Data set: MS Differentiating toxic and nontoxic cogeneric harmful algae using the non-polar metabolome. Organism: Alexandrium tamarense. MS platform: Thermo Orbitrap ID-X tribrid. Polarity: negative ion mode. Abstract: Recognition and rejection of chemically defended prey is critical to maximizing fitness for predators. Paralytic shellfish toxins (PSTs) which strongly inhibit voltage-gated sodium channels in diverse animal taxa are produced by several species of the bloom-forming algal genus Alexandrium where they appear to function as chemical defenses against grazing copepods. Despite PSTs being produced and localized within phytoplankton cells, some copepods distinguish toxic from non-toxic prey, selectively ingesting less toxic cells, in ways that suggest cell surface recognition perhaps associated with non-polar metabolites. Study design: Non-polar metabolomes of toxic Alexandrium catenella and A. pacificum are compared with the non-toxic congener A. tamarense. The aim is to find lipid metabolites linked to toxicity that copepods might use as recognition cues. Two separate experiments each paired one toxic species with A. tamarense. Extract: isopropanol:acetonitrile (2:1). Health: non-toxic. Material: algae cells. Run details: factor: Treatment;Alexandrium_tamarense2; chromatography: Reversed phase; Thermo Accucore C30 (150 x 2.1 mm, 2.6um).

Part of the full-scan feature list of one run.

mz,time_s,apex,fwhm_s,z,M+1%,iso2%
1027.566,290,1.8e5,4,1,73,-
842.660,290,1.3e5,7,-,-,-
483.009,290,1.1e5,21,-,-,-
791.652,291,5.3e5,5,1,61,17
844.571,291,4.0e5,4,1,52,14
842.555,291,2.8e5,4,1,45,-
1275.958,291,2.4e5,3,1,76,-
637.461,291,2.3e5,4,1,44,-
581.457,291,2.2e5,5,1,50,-
649.460,291,2.0e5,4,1,58,-
513.457,291,1.9e5,4,-,-,-
779.547,291,1.5e5,4,1,54,-
555.441,291,1.4e5,6,1,47,-
889.533,291,1.3e5,5,-,-,-
820.317,291,1.3e5,4,-,-,-
1021.592,291,1.1e5,4,1,76,-
1351.990,291,1.1e5,3,-,-,-
1001.971,291,1.1e5,4,-,-,-
590.515,291,1.0e5,6,-,-,-
689.500,291,3.5e5,6,1,55,-
661.614,291,2.2e5,6,1,38,-
1302.977,291,2.1e5,3,-,-,-
773.467,291,1.6e5,4,1,47,-
1301.974,291,1.6e5,4,-,-,-
173.436,291,1.2e5,7,-,-,-
1045.969,291,1.1e5,2,-,-,-
1666.960,291,1.1e5,5,-,-,-
729.531,292,6.1e5,4,1,53,13
677.515,292,5.0e5,4,1,47,-
771.484,292,3.3e5,6,1,52,-
248.961,292,2.5e5,9,-,-,-
1327.978,292,1.1e5,7,-,-,-
770.487,292,1.0e5,6,-,-,-
825.566,292,4.2e5,5,1,58,33
845.688,292,2.4e5,5,1,65,33
786.540,292,1.5e5,4,-,-,-
174.956,292,1.2e5,36,-,-,-
829.544,293,2.7e5,4,1,49,-
785.536,293,1.7e5,6,-,-,-
775.508,293,1.4e5,6,-,-,-
949.572,293,1.4e5,4,1,62,-
300.992,293,1.0e5,35,-,-,-
971.569,293,1.3e5,4,-,-,-
387.026,293,1.1e5,11,-,-,-
391.001,294,1.3e5,44,-,-,-
259.002,294,1.2e5,29,-,-,-
405.071,294,1.1e5,6,-,-,-
607.513,295,1.2e5,5,-,-,-
750.529,296,6.4e5,4,1,39,10
1013.550,296,4.1e5,6,1,79,24
1206.862,296,1.4e5,4,1,60,-
212.911,296,1.3e5,8,-,-,-
692.508,296,1.1e5,3,-,-,-
226.995,296,1.1e5,34,-,-,-
967.508,296,1.1e5,5,1,96,-
624.520,296,5.1e5,4,1,44,-
810.276,296,3.8e5,5,1,47,-
159.975,296,3.2e5,8,-,-,-
606.510,296,2.4e5,6,-,-,-
991.631,297,2.6e5,7,1,57,22
829.521,297,1.6e5,6,1,57,-
156.981,297,1.5e5,6,-,-,-
614.492,297,1.5e5,4,1,36,38
627.465,297,3.7e5,6,1,35,-
721.468,297,2.4e5,6,1,42,-
1201.943,297,2.4e5,4,1,96,38
609.473,297,2.2e5,4,1,38,-
960.679,297,1.8e5,4,1,57,-
715.496,297,1.6e5,7,1,32,-
995.665,297,1.4e5,13,1,71,-
740.519,297,1.4e5,4,-,-,-
622.505,297,1.2e5,4,-,-,-
983.539,298,1.1e5,3,1,74,-
756.578,298,1.2e5,4,1,57,-
200.859,298,1.1e5,19,-,-,-
440.998,298,1.1e5,22,-,-,-
791.652,299,2.6e5,5,1,53,-
870.548,299,1.8e5,4,1,62,-
170.833,299,1.2e5,8,-,-,-
709.505,300,4.5e5,6,1,41,13
673.460,300,2.2e5,4,1,45,29
923.525,300,2.1e5,7,-,-,-
683.489,300,2.0e5,7,1,53,-
830.636,300,1.7e5,5,1,55,33
957.524,300,1.2e5,4,1,81,-
699.476,300,4.2e5,6,1,58,30
703.563,300,2.2e5,4,1,43,-
654.531,300,1.8e5,4,1,39,-
843.672,300,1.5e5,7,1,60,-
1011.571,301,2.2e5,6,1,100,31
629.499,301,1.8e5,5,1,38,-
823.483,301,1.7e5,5,1,48,-
905.652,301,1.1e5,3,-,-,-
924.528,301,1.2e5,6,-,-,-
752.515,302,2.7e5,6,-,-,-
674.536,302,1.2e5,9,-,-,-
955.667,302,5.2e5,6,1,78,27
729.503,302,1.1e5,6,-,-,-
726.500,303,2.1e5,6,-,-,-
999.534,303,2.9e5,7,1,80,20
